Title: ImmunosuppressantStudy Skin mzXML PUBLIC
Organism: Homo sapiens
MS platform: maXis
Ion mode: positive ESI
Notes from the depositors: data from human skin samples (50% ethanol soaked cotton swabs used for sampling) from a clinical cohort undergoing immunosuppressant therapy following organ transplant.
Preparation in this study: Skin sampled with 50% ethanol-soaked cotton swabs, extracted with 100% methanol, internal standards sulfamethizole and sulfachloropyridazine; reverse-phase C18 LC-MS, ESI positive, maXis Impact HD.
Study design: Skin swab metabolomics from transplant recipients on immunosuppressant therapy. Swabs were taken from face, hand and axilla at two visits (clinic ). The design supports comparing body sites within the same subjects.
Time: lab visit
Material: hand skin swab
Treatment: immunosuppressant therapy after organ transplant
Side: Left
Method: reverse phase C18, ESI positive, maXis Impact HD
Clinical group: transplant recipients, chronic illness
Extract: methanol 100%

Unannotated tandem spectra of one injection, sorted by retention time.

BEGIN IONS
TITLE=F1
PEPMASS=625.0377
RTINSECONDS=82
290.9265 23
351.9612 23
393.9703 35
413.9791 28
415.9732 31
455.9864 61
475.9920 55
477.9869 63
540.0059 133
541.0082 54
558.0143 62
559.0206 25
622.0279 999
623.0314 343
END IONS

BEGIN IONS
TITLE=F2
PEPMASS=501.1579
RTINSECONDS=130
143.0305 67
155.0651 62
157.1028 62
169.0848 67
181.0508 92
223.0522 62
242.1428 62
251.1276 88
283.1535 97
317.0839 175
335.0117 78
377.0829 60
411.1396 63
501.1560 999
END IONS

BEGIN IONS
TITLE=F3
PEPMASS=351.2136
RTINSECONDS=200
109.0664 53
117.0386 56
145.1029 53
146.0255 61
151.0812 62
202.0871 56
235.0944 207
270.9732 56
275.1161 56
293.1364 61
333.1410 54
333.2068 169
334.2068 69
351.2144 999
END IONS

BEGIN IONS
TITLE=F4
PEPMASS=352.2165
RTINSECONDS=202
91.0519 369
107.0493 349
132.0854 349
135.0821 389
139.0479 330
181.0720 389
195.1049 320
207.1031 330
235.0931 999
277.1041 449
293.1778 539
333.2006 819
350.2058 569
352.2212 709
END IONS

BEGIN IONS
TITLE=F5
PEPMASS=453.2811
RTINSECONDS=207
178.0167 93
184.0074 116
202.1076 82
251.1291 114
257.0605 84
283.1215 109
303.0840 125
335.1492 109
377.2095 93
393.2280 125
433.2560 121
435.2748 93
451.2653 439
453.2804 999
END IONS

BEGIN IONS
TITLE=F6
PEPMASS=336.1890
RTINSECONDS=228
91.0539 435
98.9761 463
110.0704 564
127.1117 478
136.0798 449
138.0634 435
145.1057 435
153.1272 536
186.0934 463
187.0645 507
250.0780 623
284.1337 449
334.1851 449
336.1905 999
END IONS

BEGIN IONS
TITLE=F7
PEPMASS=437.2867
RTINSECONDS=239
151.1181 107
158.1005 96
165.0563 152
177.0616 112
179.1026 102
195.0273 96
252.0566 99
321.1724 125
378.2365 128
391.2120 110
418.2265 104
419.2774 286
435.2691 954
437.2867 999
END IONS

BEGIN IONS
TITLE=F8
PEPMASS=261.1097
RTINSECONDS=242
148.0734 207
151.0244 213
165.0583 202
181.0520 306
183.0690 404
191.0588 382
199.0638 229
201.0807 644
209.0450 213
217.0691 333
219.0905 999
235.0900 420
236.0920 213
245.0672 426
END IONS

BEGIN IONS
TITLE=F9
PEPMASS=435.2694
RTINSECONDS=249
157.0871 92
177.0547 190
213.1077 137
227.1303 116
233.0906 92
291.1938 98
377.2291 150
385.2319 100
417.2628 218
418.2642 166
419.2747 102
433.2237 168
433.2566 159
435.2710 999
END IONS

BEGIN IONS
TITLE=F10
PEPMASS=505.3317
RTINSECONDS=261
107.0864 65
125.0945 69
129.0703 67
147.1080 69
153.0901 71
173.9615 73
182.1132 84
191.1088 116
207.0458 84
227.1268 124
245.1463 106
390.2433 67
503.2903 160
505.3327 999
END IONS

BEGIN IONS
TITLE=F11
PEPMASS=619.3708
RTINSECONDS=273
125.9927 85
331.9539 141
351.9615 76
393.9700 330
413.9761 164
415.9723 152
455.9880 236
475.9946 202
477.9911 493
493.9971 73
540.0057 999
541.0139 68
558.0120 395
619.3728 111
END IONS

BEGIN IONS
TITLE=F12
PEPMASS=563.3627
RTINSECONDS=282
107.0876 106
137.0683 101
165.1277 192
217.0907 101
223.0998 171
339.1212 106
363.2204 164
415.2339 135
447.2761 234
500.4081 104
545.3079 122
561.2668 187
561.3398 392
563.3655 999
END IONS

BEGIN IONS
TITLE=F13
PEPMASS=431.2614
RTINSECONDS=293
93.0658 63
111.0818 96
119.0877 67
133.0648 80
135.0810 72
137.0948 63
139.0421 78
147.0472 63
171.1415 63
179.0693 102
189.1116 65
197.0597 74
429.2896 74
431.2609 999
END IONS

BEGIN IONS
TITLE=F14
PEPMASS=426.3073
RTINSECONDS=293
113.0699 89
123.0714 94
133.0888 100
142.1293 92
171.1394 999
172.1448 157
176.0427 100
181.1216 110
182.0675 102
261.0992 92
271.0157 94
289.1842 100
333.2572 121
424.2136 115
END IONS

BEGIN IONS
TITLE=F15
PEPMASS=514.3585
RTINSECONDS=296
93.0774 31
95.0843 31
111.0800 34
133.0873 91
165.1227 45
168.0606 34
171.1001 60
171.1382 999
172.1389 117
174.0640 36
177.1118 71
183.1018 46
254.1474 33
303.2287 35
END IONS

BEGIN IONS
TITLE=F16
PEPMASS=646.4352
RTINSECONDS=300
109.0989 83
125.0962 105
133.0880 133
135.1192 79
149.0612 79
171.1375 999
172.1383 114
189.1172 81
227.1321 149
269.1896 83
333.2054 85
369.1948 79
423.1357 83
455.2828 109
END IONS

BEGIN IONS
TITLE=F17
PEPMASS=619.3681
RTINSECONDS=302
269.9356 249
290.9308 98
331.9536 242
332.9411 107
393.9722 298
413.9789 235
415.9722 126
455.9856 282
475.9932 236
477.9923 352
540.0049 999
541.0081 171
558.0186 544
619.3761 95
END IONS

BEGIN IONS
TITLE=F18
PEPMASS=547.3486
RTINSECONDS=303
79.0570 267
95.0493 331
125.0949 662
143.1046 279
149.0564 279
171.1014 447
189.1154 999
217.1442 366
227.1325 552
245.1363 343
249.1441 285
307.1453 273
387.2407 389
545.3403 865
END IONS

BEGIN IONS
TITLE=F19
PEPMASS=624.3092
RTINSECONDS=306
289.9437 24
331.9570 24
393.9710 38
413.9760 32
415.9699 26
455.9854 44
475.9926 46
477.9896 72
540.0043 147
541.0038 22
558.0168 46
622.0281 999
END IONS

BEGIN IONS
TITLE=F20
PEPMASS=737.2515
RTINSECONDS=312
123.0780 98
137.0596 128
169.0870 101
177.0524 220
178.0561 120
184.0727 131
207.0973 109
233.1514 169
311.1234 117
347.1837 136
543.1948 193
544.2141 120
685.3763 139
737.2556 999
END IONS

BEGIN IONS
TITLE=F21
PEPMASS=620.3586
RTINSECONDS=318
227.1279 99
309.9491 98
331.9543 266
351.9606 112
393.9693 225
413.9774 178
415.9734 151
455.9882 308
457.9841 161
475.9934 218
477.9881 446
540.0048 999
541.0043 118
558.0160 257
END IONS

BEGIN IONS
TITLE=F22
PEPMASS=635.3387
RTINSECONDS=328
107.0875 159
121.1030 132
143.1055 156
183.1024 134
211.0970 112
227.1295 239
249.1100 276
409.2134 115
448.2384 147
455.2614 122
533.2612 122
633.2816 117
633.3516 205
635.3367 999
END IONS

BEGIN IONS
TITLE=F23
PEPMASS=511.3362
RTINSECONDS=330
109.0947 68
125.0637 68
125.1012 101
132.0946 81
153.1278 72
159.1462 81
249.1906 70
279.1772 70
282.1532 77
346.2323 74
364.2281 77
437.0532 70
508.3288 83
511.3387 999
END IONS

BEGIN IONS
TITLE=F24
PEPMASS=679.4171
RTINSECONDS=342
111.1154 40
135.1192 42
151.1130 42
189.1224 60
223.1356 83
269.1536 62
279.1939 47
336.1829 43
439.2318 42
451.3143 42
491.3118 81
677.3480 40
677.4133 96
679.4160 999
END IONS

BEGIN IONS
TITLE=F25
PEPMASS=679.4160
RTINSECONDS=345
107.0838 143
121.0989 66
184.0787 66
249.1108 72
257.1539 92
259.2105 68
334.2139 108
349.1238 81
451.2167 86
491.3035 81
515.3167 129
589.2512 72
677.3680 999
679.4131 542
END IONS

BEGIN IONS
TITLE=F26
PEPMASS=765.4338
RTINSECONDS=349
121.1064 94
227.1295 224
279.1506 82
279.2138 101
294.2168 85
349.2030 114
351.2165 151
378.2357 85
437.2158 119
577.3329 105
721.4041 89
749.4459 89
763.4225 242
765.4418 999
END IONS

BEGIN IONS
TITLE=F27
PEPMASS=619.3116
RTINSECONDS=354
290.9257 112
329.9604 155
331.9535 109
393.9712 227
413.9784 154
415.9745 161
455.9871 192
475.9950 168
477.9898 396
499.3629 127
540.0049 999
541.0062 120
558.0181 209
619.3091 498
END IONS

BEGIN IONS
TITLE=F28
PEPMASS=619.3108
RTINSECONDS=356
331.9549 270
349.9684 139
351.9627 196
373.9660 106
393.9691 253
413.9790 177
415.9735 135
455.9861 239
475.9929 205
477.9895 516
540.0059 999
558.0170 356
559.0250 138
619.3079 563
END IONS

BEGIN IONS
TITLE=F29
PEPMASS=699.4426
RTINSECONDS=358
121.0297 79
189.1264 103
213.1593 116
387.2150 85
391.2470 91
416.2409 83
539.3229 75
605.4172 170
606.4129 75
679.4244 89
696.4268 93
697.3321 105
697.4263 228
699.4404 999
END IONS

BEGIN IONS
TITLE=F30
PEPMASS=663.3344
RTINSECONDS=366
93.0678 69
97.0969 73
119.0834 73
184.0911 83
199.0664 77
251.1262 71
286.2287 73
318.1883 87
337.1987 95
440.2814 75
475.2383 95
562.4017 75
661.3526 87
663.3350 999
END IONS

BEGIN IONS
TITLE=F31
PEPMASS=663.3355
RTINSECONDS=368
95.0843 66
132.0923 68
184.0743 195
189.1155 113
204.1219 70
211.1145 68
227.1065 68
351.2044 68
353.1888 97
408.1147 70
543.3818 90
661.3193 77
661.4412 104
663.3358 999
END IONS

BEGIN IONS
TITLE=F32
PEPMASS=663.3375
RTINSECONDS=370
135.0840 178
167.1073 93
177.1265 103
184.0713 216
227.1353 105
317.2124 161
319.2321 135
363.2294 98
373.2759 103
457.1502 93
543.3895 211
661.3992 146
661.4466 304
663.3350 999
END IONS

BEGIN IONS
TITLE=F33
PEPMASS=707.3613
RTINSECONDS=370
99.0791 69
125.0947 83
137.0940 79
159.1262 71
184.0740 100
209.1861 77
227.1319 151
293.2207 132
343.2217 75
487.3092 90
521.3444 90
607.4373 100
705.4125 100
707.3607 999
END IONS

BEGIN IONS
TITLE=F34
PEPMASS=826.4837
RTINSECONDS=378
125.0972 72
163.0615 74
184.0714 114
189.1158 199
227.1275 931
228.1338 227
239.2378 92
245.1375 999
246.1449 151
313.2741 873
314.2773 245
483.3679 500
484.3758 284
485.3721 74
END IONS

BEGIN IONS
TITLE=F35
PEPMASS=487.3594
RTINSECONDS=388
95.0552 44
105.0702 45
140.0500 41
149.0953 41
165.1252 58
173.0984 37
184.1019 45
219.1407 37
233.1058 46
289.1707 53
351.2341 45
425.3506 43
485.3452 41
487.3612 999
END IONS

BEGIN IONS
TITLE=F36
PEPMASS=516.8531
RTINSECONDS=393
87.0437 382
89.0601 999
97.1028 393
113.0953 393
125.1012 595
133.0880 561
142.0886 415
144.0789 382
235.1351 415
283.1783 584
284.2544 370
363.3013 382
413.3128 393
514.3604 382
END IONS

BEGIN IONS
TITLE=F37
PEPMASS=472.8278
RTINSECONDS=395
89.0613 765
121.1030 444
123.1179 518
130.0177 469
133.1496 444
146.0950 456
163.0793 444
195.1217 703
211.0991 629
240.1113 542
289.1642 617
333.1878 999
369.1207 579
419.2250 691
END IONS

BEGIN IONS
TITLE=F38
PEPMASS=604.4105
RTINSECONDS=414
97.1028 65
149.1317 63
177.0905 61
203.1925 69
255.2278 110
283.2546 61
307.1842 63
307.2519 65
353.1624 61
359.1945 61
546.3195 65
555.3587 67
602.3828 63
604.4074 999
END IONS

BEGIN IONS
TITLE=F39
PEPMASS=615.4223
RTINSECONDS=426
133.1059 57
185.1356 48
205.1528 48
213.1187 48
241.0780 47
256.2310 52
267.1904 51
284.2599 48
287.2606 48
293.2249 51
311.2899 88
315.1725 45
363.2293 44
615.4213 999
END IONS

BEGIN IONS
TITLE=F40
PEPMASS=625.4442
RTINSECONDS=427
215.1436 47
281.1910 50
311.2964 55
393.9706 68
437.3478 65
455.9870 54
475.9981 70
477.9905 61
478.9893 56
540.0052 145
541.0096 81
558.0089 79
622.0280 999
623.0319 454
END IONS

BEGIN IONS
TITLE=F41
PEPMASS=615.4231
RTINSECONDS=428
119.0878 542
149.0960 404
185.0083 468
313.2056 404
315.1595 500
321.2365 500
337.2501 414
401.3044 436
409.3417 425
412.2489 446
497.3861 819
557.3743 500
612.4177 425
615.4199 999
END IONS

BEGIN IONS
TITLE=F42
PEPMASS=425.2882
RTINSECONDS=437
109.0918 24
123.1135 27
135.1170 26
137.1288 22
155.9494 24
195.1246 35
308.2639 25
311.3008 28
322.3118 22
324.3286 107
325.3312 24
327.0872 56
408.4208 22
425.2879 999
END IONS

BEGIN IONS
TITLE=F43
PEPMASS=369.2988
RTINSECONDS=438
93.0736 104
95.0445 72
133.0991 77
135.1216 84
172.0782 94
268.2679 82
300.3540 84
308.2290 74
367.2006 67
369.2975 999
END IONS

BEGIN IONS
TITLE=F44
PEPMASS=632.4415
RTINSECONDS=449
133.0990 14
172.9911 14
284.2665 23
285.2737 41
319.2097 14
331.1573 22
343.1931 18
375.2007 30
632.4407 999
END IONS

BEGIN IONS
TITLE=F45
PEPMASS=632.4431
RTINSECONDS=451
125.0923 190
127.0735 190
140.0689 206
203.1189 228
227.1230 233
283.2046 255
359.0325 195
373.1182 261
440.3693 190
523.4358 190
629.3967 228
629.9088 271
630.3965 293
632.4399 999
END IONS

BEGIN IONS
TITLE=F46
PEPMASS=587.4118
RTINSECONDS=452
121.0648 78
123.0404 76
141.0770 112
223.0919 107
259.1335 89
283.2634 154
285.2667 103
293.2057 76
317.1784 114
395.2077 80
509.3483 78
569.5372 161
584.8865 123
587.4127 999
END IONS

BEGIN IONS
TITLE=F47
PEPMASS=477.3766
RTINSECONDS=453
95.0862 35
121.0618 34
157.0970 36
175.0090 45
195.1020 45
251.0455 251
255.1367 36
283.2634 999
284.2655 194
286.2723 36
307.1095 125
308.1103 43
363.1740 48
364.1710 44
END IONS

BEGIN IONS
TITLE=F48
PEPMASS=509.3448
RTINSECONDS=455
89.0619 64
109.1041 92
137.0589 60
141.0013 57
141.1243 60
155.1172 57
191.1391 53
214.1605 60
221.1172 55
267.2065 55
317.2191 55
319.2281 99
507.3297 259
509.3429 999
END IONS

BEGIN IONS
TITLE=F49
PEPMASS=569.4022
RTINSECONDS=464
101.0853 56
161.1017 57
211.1116 72
243.1727 96
244.1986 54
283.2660 54
297.2247 57
310.3111 57
321.3184 54
377.2144 56
401.2762 54
437.2628 57
554.4488 57
569.4019 999
END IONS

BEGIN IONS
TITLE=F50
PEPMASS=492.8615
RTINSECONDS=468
99.0473 455
117.0879 999
133.1058 346
163.1504 336
173.1541 772
177.0083 366
212.2070 376
255.1677 346
307.1158 356
311.2181 485
429.2749 435
443.2781 346
447.2885 534
450.0119 376
END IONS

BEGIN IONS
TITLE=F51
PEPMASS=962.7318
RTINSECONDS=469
115.1113 299
117.0905 333
171.1383 100
173.1532 999
174.1559 90
175.1330 83
227.2012 437
228.2028 103
231.1960 357
232.1992 90
233.1751 113
289.2380 150
449.3272 90
962.7301 670
END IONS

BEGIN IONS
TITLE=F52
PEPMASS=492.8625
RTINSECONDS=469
115.1162 737
117.0928 878
173.1518 605
227.1996 444
231.1964 726
311.2139 605
369.2673 575
427.2996 535
429.2817 979
443.2951 444
445.3152 999
466.7245 454
487.3206 454
491.3413 454
END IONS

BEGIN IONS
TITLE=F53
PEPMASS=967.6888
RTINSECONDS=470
99.0791 6
115.1127 13
173.1538 33
174.1583 7
175.1308 6
231.1965 18
290.2452 6
376.2361 6
829.6183 6
963.7380 11
964.7388 16
965.6364 14
965.7424 7
967.6899 999
END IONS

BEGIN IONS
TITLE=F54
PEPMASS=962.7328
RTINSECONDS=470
115.0735 52
115.1108 279
117.0920 226
157.1223 55
171.1394 85
173.1550 999
174.1603 64
175.1341 115
227.2016 163
231.1950 208
249.2078 57
289.2374 67
347.2769 74
962.7359 481
END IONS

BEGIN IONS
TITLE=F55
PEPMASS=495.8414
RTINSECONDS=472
97.1012 118
109.1017 166
121.0991 210
123.1179 144
177.0915 136
193.0936 136
211.1493 148
237.1120 133
331.2645 136
387.2808 122
423.2915 136
431.2690 162
493.3521 243
495.8408 999
END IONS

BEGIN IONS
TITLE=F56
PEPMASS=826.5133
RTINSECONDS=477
143.1449 66
171.1377 541
177.1082 69
184.0754 78
227.1995 613
228.2049 140
277.1414 81
311.2944 999
353.3050 86
797.1055 73
813.5904 85
823.5112 106
823.5591 165
824.0470 106
END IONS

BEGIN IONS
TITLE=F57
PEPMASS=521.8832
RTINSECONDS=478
115.1114 514
133.0861 524
173.1541 999
187.1489 406
231.1924 495
245.0865 425
311.2171 485
369.2626 544
371.2409 870
389.2523 485
421.2399 544
519.2576 504
519.3332 425
519.3642 702
END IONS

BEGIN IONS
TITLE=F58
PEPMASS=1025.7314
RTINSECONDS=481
101.0973 12
115.1099 12
117.0898 10
173.1542 41
174.1584 18
231.1933 10
290.2340 9
585.4149 9
587.5444 13
1021.7755 22
1022.7071 8
1022.7766 13
1023.7770 9
1025.7312 999
END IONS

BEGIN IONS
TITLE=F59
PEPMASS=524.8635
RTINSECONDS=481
101.0593 23
173.1528 17
311.2179 29
369.2581 19
371.2395 45
387.2730 20
389.2557 20
429.2811 17
485.3487 25
505.3376 22
522.6027 39
524.8624 999
END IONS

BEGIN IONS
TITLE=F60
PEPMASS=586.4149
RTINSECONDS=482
79.0517 275
91.0539 297
107.0874 358
160.1276 305
199.1396 305
207.2207 320
261.1506 427
280.2638 442
311.2973 374
332.1531 389
335.2416 297
395.1051 328
424.3164 282
586.4144 999
END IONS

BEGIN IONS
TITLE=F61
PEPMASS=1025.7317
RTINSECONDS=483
116.1162 26
147.0863 21
173.1535 33
174.1560 28
191.1063 17
291.2131 21
509.3622 17
527.2745 18
533.3777 25
587.5670 22
1021.7808 24
1022.7695 29
1023.7125 32
1025.7311 999
END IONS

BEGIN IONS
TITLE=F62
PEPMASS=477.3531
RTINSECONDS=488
117.0602 49
123.0383 51
125.0608 52
132.1038 49
170.9883 52
177.0668 55
219.1016 112
231.1731 58
265.2053 52
273.1115 69
311.2956 999
312.2984 202
475.3465 54
477.3530 151
END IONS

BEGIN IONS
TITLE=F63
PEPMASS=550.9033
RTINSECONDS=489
115.0735 169
115.1128 514
117.0929 455
173.1534 699
175.1335 228
209.0813 204
231.1969 289
369.2650 228
371.2423 292
387.2736 177
427.2961 249
429.2864 273
503.3606 177
549.3754 999
END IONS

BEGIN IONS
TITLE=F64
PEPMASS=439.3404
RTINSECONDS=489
95.0872 453
109.1013 934
119.0903 620
133.0997 472
135.1159 481
137.1313 472
144.0876 555
149.0964 435
175.1086 462
175.1504 999
177.1220 435
207.1725 472
287.2354 527
301.2144 527
END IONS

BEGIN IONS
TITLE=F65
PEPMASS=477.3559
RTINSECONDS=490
95.0869 89
111.0861 96
125.0612 80
163.1506 73
173.1352 103
185.1275 70
189.1704 70
217.1982 87
251.0395 73
264.2689 75
397.8412 77
415.3480 87
475.4139 181
477.3556 999
END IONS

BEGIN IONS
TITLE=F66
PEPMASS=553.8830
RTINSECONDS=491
115.1100 13
173.1551 31
177.1159 13
231.1948 11
311.2211 20
313.1998 12
369.2597 14
371.2374 15
387.2724 11
429.2815 22
447.3002 11
505.3373 18
551.3896 75
553.8832 999
END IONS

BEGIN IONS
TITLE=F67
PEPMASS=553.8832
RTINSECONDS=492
115.1118 25
173.1541 48
174.1578 18
311.2144 18
371.2404 16
429.2808 22
445.3174 16
447.2930 24
485.3412 15
487.3281 29
505.3361 19
550.6282 21
551.3896 91
553.8822 999
END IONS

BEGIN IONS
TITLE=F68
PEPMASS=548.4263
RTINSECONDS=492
115.1134 536
117.0908 321
173.1547 999
175.1335 221
211.0943 229
227.1253 242
273.1674 213
387.2718 305
427.3040 273
429.2834 352
445.3083 292
447.2883 360
503.3541 305
505.3399 234
END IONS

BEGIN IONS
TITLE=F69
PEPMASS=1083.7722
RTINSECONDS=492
115.1127 18
117.0904 22
173.1533 53
174.1589 11
231.1980 18
232.1970 11
233.1778 11
421.3268 13
451.3228 8
587.5612 8
685.4296 9
1079.8170 31
1080.8152 21
1083.7721 999
END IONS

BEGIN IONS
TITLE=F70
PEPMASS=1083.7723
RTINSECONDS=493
115.1115 53
117.0924 21
173.1536 40
231.1974 26
233.1775 18
576.3956 13
663.4818 16
685.4340 16
1079.8097 21
1080.6943 16
1080.8276 22
1081.7312 22
1081.8325 17
1083.7719 999
END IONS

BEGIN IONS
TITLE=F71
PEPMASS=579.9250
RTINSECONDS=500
115.1114 450
117.0902 571
173.1538 999
231.1941 277
233.1737 225
311.2197 275
369.2630 252
371.2393 292
427.3037 230
429.2826 353
445.3147 239
447.2940 192
563.3770 211
577.4048 289
END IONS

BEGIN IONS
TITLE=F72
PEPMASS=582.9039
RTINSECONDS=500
115.1113 14
167.1059 10
173.1532 31
195.1030 11
293.1753 14
311.2217 13
313.1957 11
369.2594 21
371.2408 15
387.2702 13
427.3035 11
429.2832 29
543.3888 14
582.9042 999
END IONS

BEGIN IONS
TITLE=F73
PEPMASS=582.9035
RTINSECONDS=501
115.1112 19
173.1540 38
174.1570 9
231.1979 10
293.1752 11
311.2196 15
369.2588 14
371.2384 17
387.2723 10
429.2827 14
582.9044 999
END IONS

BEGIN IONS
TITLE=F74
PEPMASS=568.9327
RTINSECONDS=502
95.0842 214
115.1120 314
117.0915 674
173.1535 999
233.1713 183
311.2198 394
349.2679 161
369.2632 200
371.2416 208
387.2719 264
427.3074 233
429.2825 283
487.3279 302
543.3823 164
END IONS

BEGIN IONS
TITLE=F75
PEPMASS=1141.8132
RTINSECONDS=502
115.1130 35
117.0899 15
173.1540 67
174.1583 14
175.1333 14
175.1605 15
231.1969 23
479.3745 18
480.3799 16
483.3821 27
1137.8575 27
1138.8654 37
1139.8691 14
1141.8148 999
END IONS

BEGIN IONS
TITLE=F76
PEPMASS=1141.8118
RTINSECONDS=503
115.1116 32
117.0939 49
173.1527 126
174.1549 43
231.1965 58
447.3451 31
477.3554 44
479.3734 53
481.3534 27
485.3539 22
685.4352 37
1137.8688 43
1138.8541 33
1141.8136 999
END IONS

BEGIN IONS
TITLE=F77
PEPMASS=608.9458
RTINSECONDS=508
115.1118 633
117.0905 437
173.1517 999
174.1599 220
231.1962 571
233.1757 482
262.2541 300
283.2629 330
311.2213 291
369.2599 384
371.2426 217
429.2841 259
430.3006 226
445.3105 268
END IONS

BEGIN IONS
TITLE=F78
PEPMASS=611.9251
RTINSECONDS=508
115.1113 17
173.1543 51
174.1577 15
283.2683 30
329.2270 16
369.2604 14
371.2425 29
372.2502 18
427.2990 13
429.2799 26
487.3297 15
543.3891 13
609.5032 30
611.9249 999
END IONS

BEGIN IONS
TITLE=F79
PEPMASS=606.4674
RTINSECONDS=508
115.1124 410
117.0910 611
157.1240 220
173.1539 999
175.1277 375
214.1549 279
231.1951 323
233.1740 344
262.2534 310
321.1678 242
369.2656 270
429.2834 332
561.3971 242
603.4260 320
END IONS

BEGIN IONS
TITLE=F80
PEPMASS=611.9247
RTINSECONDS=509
115.1113 20
173.1541 50
369.2594 18
371.2403 15
389.2526 11
427.3018 9
429.2842 16
609.5051 10
611.9251 999
END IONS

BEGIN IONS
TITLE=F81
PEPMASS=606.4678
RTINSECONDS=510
115.1114 402
117.0911 432
173.1535 999
175.1328 161
231.1967 317
233.1759 281
311.2209 145
371.2394 231
387.2760 194
427.3023 166
429.2828 131
447.2909 120
543.3857 121
561.3956 123
END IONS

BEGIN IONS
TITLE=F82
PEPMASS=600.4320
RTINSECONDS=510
115.1112 396
117.0902 309
173.1531 999
175.1308 261
231.1942 264
311.2196 208
313.2014 219
369.2643 193
371.2362 142
387.2752 180
427.3075 148
429.2831 309
445.3142 196
487.3203 145
END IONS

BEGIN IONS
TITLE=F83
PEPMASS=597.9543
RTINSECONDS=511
115.0741 186
115.1114 344
117.0909 486
173.1539 999
175.1354 191
231.1933 241
234.1786 170
311.2195 173
313.1962 162
369.2596 281
371.2389 236
429.2822 184
445.3156 186
487.3274 154
END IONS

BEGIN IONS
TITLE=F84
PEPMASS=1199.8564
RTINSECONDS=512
115.1119 23
117.0909 24
159.1379 14
173.1543 98
174.1545 13
175.1334 21
231.1994 32
232.1989 13
291.2189 21
1194.8926 13
1195.9036 41
1196.9037 31
1197.8121 13
1199.8552 999
END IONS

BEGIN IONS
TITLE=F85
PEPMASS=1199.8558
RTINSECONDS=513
115.1113 37
117.0904 33
161.1371 16
173.1549 66
174.1570 35
231.1986 27
233.1732 15
292.2265 16
325.2894 14
481.2919 14
1194.8882 37
1195.9033 33
1196.8927 36
1199.8574 999
END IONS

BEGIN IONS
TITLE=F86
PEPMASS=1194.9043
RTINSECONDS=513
115.1118 483
116.1162 166
117.0906 341
127.1116 103
135.1169 114
173.1529 999
174.1616 103
175.1318 197
184.8999 114
231.1953 308
233.1764 252
282.9130 103
309.2351 103
1194.8911 347
END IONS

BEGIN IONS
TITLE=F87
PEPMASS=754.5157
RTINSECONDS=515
87.0431 999
109.0629 370
159.1186 459
203.1289 548
260.1670 385
309.2684 459
365.1942 385
473.2729 392
533.3263 340
643.4443 385
707.4594 392
751.4421 377
751.5436 718
754.5085 414
END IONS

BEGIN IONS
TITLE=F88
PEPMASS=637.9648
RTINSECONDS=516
115.1112 554
117.0933 312
171.1380 748
173.1553 486
199.1687 238
211.0927 244
231.1935 220
255.2343 999
281.2515 356
282.2521 186
283.2661 229
371.2401 179
635.4543 275
636.4417 213
END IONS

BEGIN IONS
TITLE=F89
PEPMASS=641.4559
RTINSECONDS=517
115.1135 79
173.1542 107
197.1169 38
255.2303 44
283.2632 41
309.2793 50
312.2243 51
361.2357 47
371.2442 58
372.2355 40
429.2879 37
487.3287 42
639.4561 56
641.4470 999
END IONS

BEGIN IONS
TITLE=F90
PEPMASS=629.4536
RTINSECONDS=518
115.1131 359
117.0913 305
173.1539 999
175.1356 183
231.1958 322
233.1734 215
311.2186 324
369.2600 303
371.2406 315
387.2721 187
413.2983 166
429.2826 322
485.3433 206
487.3242 242
END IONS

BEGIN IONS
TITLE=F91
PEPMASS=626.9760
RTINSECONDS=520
115.1119 887
117.0905 663
157.1222 210
173.1543 999
174.1591 180
231.1970 300
233.1741 321
311.2172 338
371.2422 330
427.3021 316
429.2823 441
445.3143 173
487.3254 253
503.3571 198
END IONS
